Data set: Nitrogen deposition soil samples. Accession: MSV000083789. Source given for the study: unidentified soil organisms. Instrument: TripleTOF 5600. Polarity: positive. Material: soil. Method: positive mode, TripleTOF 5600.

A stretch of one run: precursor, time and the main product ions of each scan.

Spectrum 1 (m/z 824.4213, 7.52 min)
peak_mz | RA (%)
:-: | :-:
161.061 | 6
199.075 | 17
261.093 | 4
263.125 | 4
289.089 | 28
291.102 | 6
293.118 | 2
321.114 | 100
321.135 | 4
322.111 | 9
348.287 | 7
359.116 | 14
423.162 | 25
423.183 | 45
424.173 | 5
424.205 | 10
441.197 | 3
451.140 | 8
451.157 | 17
483.181 | 71
527.172 | 13
527.318 | 4
543.244 | 9
553.225 | 17
585.247 | 34
687.333 | 6
705.328 | 70

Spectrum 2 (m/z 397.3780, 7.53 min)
peak_mz | RA (%)
:-: | :-:
55.058 | 11
69.070 | 4
74.095 | 4
81.072 | 9
83.086 | 10
91.057 | 2
95.084 | 12
100.113 | 100
105.067 | 3
361.301 | 21

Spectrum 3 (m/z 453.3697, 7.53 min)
peak_mz | RA (%)
:-: | :-:
77.036 | 8
80.050 | 8
81.069 | 5
109.030 | 4
121.064 | 4
123.116 | 4
133.067 | 11
137.059 | 4
138.093 | 7
139.076 | 7
149.058 | 7
151.075 | 35
153.057 | 5
156.101 | 13
156.112 | 9
165.053 | 18
174.120 | 8
177.045 | 20
177.095 | 5
203.112 | 8
205.123 | 42
221.119 | 13
233.077 | 3
247.085 | 13
247.101 | 18
311.096 | 10
311.258 | 12
397.165 | 100
417.331 | 12
436.259 | 4

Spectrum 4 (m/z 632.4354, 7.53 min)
peak_mz | RA (%)
:-: | :-:
86.098 | 21
132.100 | 8
169.087 | 6
185.135 | 12
186.096 | 3
227.162 | 21
227.174 | 3
231.166 | 10
256.264 | 4
270.180 | 23
280.271 | 4
298.177 | 51
320.257 | 100
335.120 | 92
335.185 | 42
336.235 | 17
510.325 | 57
601.405 | 6
614.363 | 17
615.413 | 28
615.463 | 17
623.434 | 23

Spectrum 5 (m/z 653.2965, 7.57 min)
peak_mz | RA (%)
:-: | :-:
95.086 | 12
133.063 | 5
135.115 | 7
137.129 | 28
151.149 | 11
275.110 | 4
291.272 | 11
298.272 | 4
307.262 | 19
308.288 | 36
309.290 | 47
320.272 | 15
321.256 | 8
324.289 | 100
325.288 | 12
327.091 | 4
327.247 | 12
329.265 | 8
356.371 | 36
365.113 | 57
459.322 | 5
513.122 | 53
517.204 | 15
593.344 | 5
595.387 | 31
607.233 | 11
607.375 | 16

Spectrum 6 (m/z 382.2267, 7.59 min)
peak_mz | RA (%)
:-: | :-:
87.044 | 3
166.051 | 6
210.072 | 14
236.089 | 15
318.216 | 30
334.190 | 13
334.213 | 13
336.217 | 100
382.222 | 10

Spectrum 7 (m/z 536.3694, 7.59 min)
peak_mz | RA (%)
:-: | :-:
73.049 | 11
123.116 | 14
147.059 | 15
147.064 | 11
151.084 | 4
179.143 | 4
205.156 | 13
207.033 | 9
221.090 | 9
265.018 | 30
281.043 | 62
281.065 | 10
320.241 | 17
320.258 | 14
326.968 | 45
415.039 | 13
495.329 | 28
495.352 | 100
501.337 | 7

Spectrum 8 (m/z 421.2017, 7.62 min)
peak_mz | RA (%)
:-: | :-:
80.051 | 15
91.053 | 6
105.072 | 7
128.061 | 5
135.047 | 5
137.060 | 3
147.047 | 4
161.091 | 3
165.060 | 17
171.079 | 55
174.072 | 5
189.091 | 91
221.121 | 21
309.112 | 2
335.090 | 11
365.133 | 100
421.207 | 37

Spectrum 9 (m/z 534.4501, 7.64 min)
peak_mz | RA (%)
:-: | :-:
60.086 | 1
87.045 | 1
88.078 | 1
155.071 | 2
173.083 | 1
205.126 | 1
219.174 | 25
256.260 | 36
305.213 | 1
478.398 | 1
481.357 | 1
517.226 | 3
534.450 | 100

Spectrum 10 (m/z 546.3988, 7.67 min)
peak_mz | RA (%)
:-: | :-:
45.036 | 6
71.087 | 6
85.101 | 4
85.108 | 5
87.043 | 5
89.060 | 25
93.073 | 3
121.061 | 13
121.070 | 2
127.148 | 3
133.085 | 29
163.115 | 3
165.092 | 13
177.113 | 19
209.125 | 4
211.131 | 3
221.136 | 6
235.130 | 3
247.204 | 16
247.219 | 2
265.177 | 3
266.141 | 3
279.155 | 2
289.227 | 4
291.226 | 37
299.250 | 2
335.255 | 4
403.232 | 4
403.250 | 9
493.425 | 4
529.342 | 8
529.368 | 100
529.410 | 2
546.393 | 90

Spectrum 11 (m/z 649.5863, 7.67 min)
peak_mz | RA (%)
:-: | :-:
95.090 | 5
123.118 | 3
137.136 | 2
141.130 | 3
195.136 | 6
209.186 | 2
251.195 | 2
289.255 | 6
291.263 | 3
307.263 | 48
307.294 | 3
319.217 | 4
320.262 | 13
324.289 | 100
325.296 | 3

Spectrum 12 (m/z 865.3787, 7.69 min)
peak_mz | RA (%)
:-: | :-:
137.059 | 28
161.062 | 38
177.054 | 5
199.081 | 25
215.076 | 6
291.109 | 51
323.125 | 100
425.189 | 21

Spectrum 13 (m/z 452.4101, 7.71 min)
peak_mz | RA (%)
:-: | :-:
67.055 | 2
69.072 | 6
79.058 | 3
80.051 | 3
81.072 | 7
95.084 | 4
96.081 | 6
109.102 | 2
116.110 | 2
121.104 | 2
304.308 | 2
311.265 | 3
360.362 | 39
392.267 | 2
392.391 | 100
452.409 | 77

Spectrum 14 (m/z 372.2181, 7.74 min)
peak_mz | RA (%)
:-: | :-:
60.083 | 11
73.051 | 16
89.061 | 4
123.116 | 5
147.064 | 8
199.062 | 3
216.065 | 100
244.100 | 3
258.115 | 45
268.001 | 27
327.201 | 11
356.076 | 20

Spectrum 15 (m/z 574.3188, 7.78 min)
peak_mz | RA (%)
:-: | :-:
57.070 | 3
71.090 | 7
73.029 | 29
109.100 | 4
119.084 | 100
133.090 | 14
135.080 | 19
149.017 | 19
165.098 | 31
189.165 | 11
247.202 | 19
291.231 | 20
385.314 | 16
403.234 | 88
529.362 | 73
529.381 | 9
539.417 | 19
557.298 | 57
574.323 | 10

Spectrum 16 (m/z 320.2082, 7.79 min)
peak_mz | RA (%)
:-: | :-:
104.982 | 5
118.997 | 19
121.012 | 100
137.009 | 6
203.088 | 41
219.082 | 6
285.169 | 90
303.179 | 10

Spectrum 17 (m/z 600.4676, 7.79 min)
peak_mz | RA (%)
:-: | :-:
45.037 | 6
89.060 | 21
133.085 | 36
133.092 | 8
177.113 | 8
265.160 | 15
415.228 | 3
415.254 | 100
582.424 | 31
600.462 | 100

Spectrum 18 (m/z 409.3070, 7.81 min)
peak_mz | RA (%)
:-: | :-:
44.053 | 4
80.052 | 82
81.068 | 10
107.048 | 23
133.067 | 45
133.141 | 6
134.069 | 13
147.074 | 14
148.090 | 14
391.279 | 100
391.290 | 56

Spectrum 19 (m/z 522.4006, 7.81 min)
peak_mz | RA (%)
:-: | :-:
95.087 | 4
109.106 | 9
121.100 | 10
123.124 | 5
136.074 | 4
252.232 | 13
395.316 | 55
413.321 | 17
413.339 | 6
469.346 | 9
487.358 | 100

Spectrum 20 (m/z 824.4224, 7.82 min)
peak_mz | RA (%)
:-: | :-:
147.044 | 5
161.061 | 6
193.054 | 2
200.163 | 4
261.085 | 2
271.077 | 7
289.087 | 10
293.118 | 3
303.105 | 27
321.112 | 100
339.125 | 23
423.182 | 38
423.204 | 18
443.300 | 9
525.254 | 72
789.538 | 4

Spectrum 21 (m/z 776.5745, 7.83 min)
peak_mz | RA (%)
:-: | :-:
45.035 | 2
71.088 | 1
89.058 | 5
133.087 | 6
177.112 | 2
386.329 | 2
759.537 | 11
759.574 | 1
776.572 | 100

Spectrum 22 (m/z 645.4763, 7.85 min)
peak_mz | RA (%)
:-: | :-:
177.111 | 28
257.117 | 100
347.277 | 78

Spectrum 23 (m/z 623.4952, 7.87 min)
peak_mz | RA (%)
:-: | :-:
81.074 | 13
121.098 | 11
149.133 | 24
151.110 | 6
161.135 | 6
169.049 | 6
193.124 | 14
279.232 | 8
280.262 | 49
292.235 | 17
293.206 | 17
346.277 | 100
407.274 | 30
587.364 | 47

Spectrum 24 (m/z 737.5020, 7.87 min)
peak_mz | RA (%)
:-: | :-:
324.284 | 5
347.266 | 10
737.492 | 100

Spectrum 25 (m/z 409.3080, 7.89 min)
peak_mz | RA (%)
:-: | :-:
69.071 | 2
80.054 | 9
84.089 | 1
93.075 | 1
105.067 | 1
107.048 | 6
133.062 | 9
143.085 | 2
171.118 | 4
197.137 | 4
213.129 | 16
225.138 | 8
235.141 | 2
249.161 | 4
251.188 | 9
265.202 | 7
267.180 | 21
295.193 | 9
409.306 | 100

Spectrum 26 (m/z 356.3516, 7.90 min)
peak_mz | RA (%)
:-: | :-:
58.068 | 4
86.060 | 4
100.076 | 13
283.184 | 6
338.343 | 100
356.349 | 51

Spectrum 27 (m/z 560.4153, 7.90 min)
peak_mz | RA (%)
:-: | :-:
83.088 | 2
89.060 | 16
300.259 | 23
543.331 | 12
560.413 | 100

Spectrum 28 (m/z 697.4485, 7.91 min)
peak_mz | RA (%)
:-: | :-:
89.061 | 9
109.095 | 10
121.102 | 5
400.257 | 14
446.348 | 19
450.327 | 15
583.446 | 52
600.459 | 100
600.492 | 11
644.450 | 12
697.443 | 90

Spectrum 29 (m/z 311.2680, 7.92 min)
peak_mz | RA (%)
:-: | :-:
59.049 | 10
69.074 | 15
85.104 | 4
93.068 | 26
95.087 | 30
165.125 | 46
277.216 | 100
294.253 | 92

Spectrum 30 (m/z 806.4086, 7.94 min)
peak_mz | RA (%)
:-: | :-:
89.057 | 7
163.076 | 4
289.080 | 7
289.091 | 27
290.088 | 3
321.112 | 83
321.136 | 9
322.117 | 31
331.102 | 6
337.105 | 48
423.157 | 11
423.176 | 7
423.200 | 4
424.183 | 11
465.149 | 30
483.185 | 100
585.241 | 47
585.262 | 25
687.314 | 23
687.338 | 23
806.413 | 20

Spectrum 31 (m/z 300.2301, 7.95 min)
peak_mz | RA (%)
:-: | :-:
55.058 | 31
67.053 | 46
71.084 | 89
79.058 | 13
81.069 | 51
89.057 | 100
107.084 | 29
109.097 | 59
111.083 | 30
228.231 | 96

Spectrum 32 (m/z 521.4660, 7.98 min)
peak_mz | RA (%)
:-: | :-:
95.086 | 2
121.103 | 7
135.119 | 5
147.047 | 8
162.138 | 11
165.125 | 17
179.144 | 54
228.235 | 73
277.217 | 100
294.217 | 12
294.237 | 29
294.249 | 6

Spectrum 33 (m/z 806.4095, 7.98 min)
peak_mz | RA (%)
:-: | :-:
85.065 | 4
137.064 | 11
151.070 | 3
161.062 | 3
289.086 | 100
290.096 | 7
307.101 | 27
321.116 | 72
333.123 | 5
337.105 | 11
339.125 | 10
359.108 | 3
391.158 | 8
423.158 | 20
423.182 | 56
431.151 | 11
451.150 | 64
455.177 | 6
468.151 | 15
483.184 | 65
483.211 | 6
525.238 | 9
525.247 | 39
585.247 | 98
687.296 | 7
687.333 | 7
753.435 | 8

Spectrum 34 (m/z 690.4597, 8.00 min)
peak_mz | RA (%)
:-: | :-:
161.098 | 5
203.109 | 10
221.111 | 10
259.167 | 100
301.136 | 8
323.181 | 7
413.271 | 7
655.413 | 2

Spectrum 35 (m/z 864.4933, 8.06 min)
peak_mz | RA (%)
:-: | :-:
85.065 | 11
109.028 | 24
211.095 | 63
295.149 | 37
313.161 | 19
415.232 | 100
416.242 | 5
793.463 | 10

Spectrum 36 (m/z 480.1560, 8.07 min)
peak_mz | RA (%)
:-: | :-:
73.047 | 4
149.045 | 8
167.055 | 3
191.003 | 3
207.031 | 47
223.062 | 67
225.039 | 2
248.988 | 3
265.020 | 12
267.000 | 14
280.176 | 4
281.051 | 100
297.082 | 24
341.016 | 7
355.071 | 31
371.096 | 15
429.083 | 4
445.114 | 3

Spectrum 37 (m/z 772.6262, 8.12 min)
peak_mz | RA (%)
:-: | :-:
317.282 | 2
335.298 | 4
348.291 | 2
353.304 | 9
409.331 | 19
427.346 | 17
483.370 | 11
501.327 | 3
501.382 | 100

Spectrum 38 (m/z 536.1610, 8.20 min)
peak_mz | RA (%)
:-: | :-:
71.084 | 2
80.055 | 4
107.052 | 2
107.083 | 3
109.100 | 4
147.045 | 5
147.066 | 14
159.077 | 5
163.084 | 7
207.032 | 10
207.070 | 14
254.242 | 7
281.048 | 100
281.073 | 7
283.273 | 7
310.180 | 8
326.942 | 5
326.960 | 10
335.290 | 5
341.003 | 8
341.034 | 8
353.310 | 16
409.333 | 33
415.034 | 9
415.048 | 15
427.345 | 56
483.376 | 13
501.347 | 27
501.390 | 48
519.125 | 13
519.211 | 3

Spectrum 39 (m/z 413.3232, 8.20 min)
peak_mz | RA (%)
:-: | :-:
60.086 | 16
67.056 | 6
69.071 | 9
70.076 | 1
71.084 | 3
81.072 | 24
83.087 | 13
85.106 | 5
93.067 | 10
95.088 | 12
97.067 | 7
97.104 | 15
99.085 | 3
100.113 | 6
109.101 | 9
111.047 | 5
121.070 | 8
121.104 | 13
147.119 | 4
149.089 | 2
153.129 | 4
175.150 | 5
181.148 | 9
275.267 | 9
301.291 | 6
308.170 | 6
319.295 | 6
336.332 | 9
339.285 | 13
354.173 | 26
382.448 | 24
395.317 | 27
413.323 | 100

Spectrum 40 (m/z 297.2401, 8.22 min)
peak_mz | RA (%)
:-: | :-:
67.060 | 6
69.075 | 2
73.030 | 4
89.063 | 2
90.066 | 2
95.083 | 7
97.104 | 2
109.104 | 14
150.018 | 6
281.054 | 25
297.238 | 100
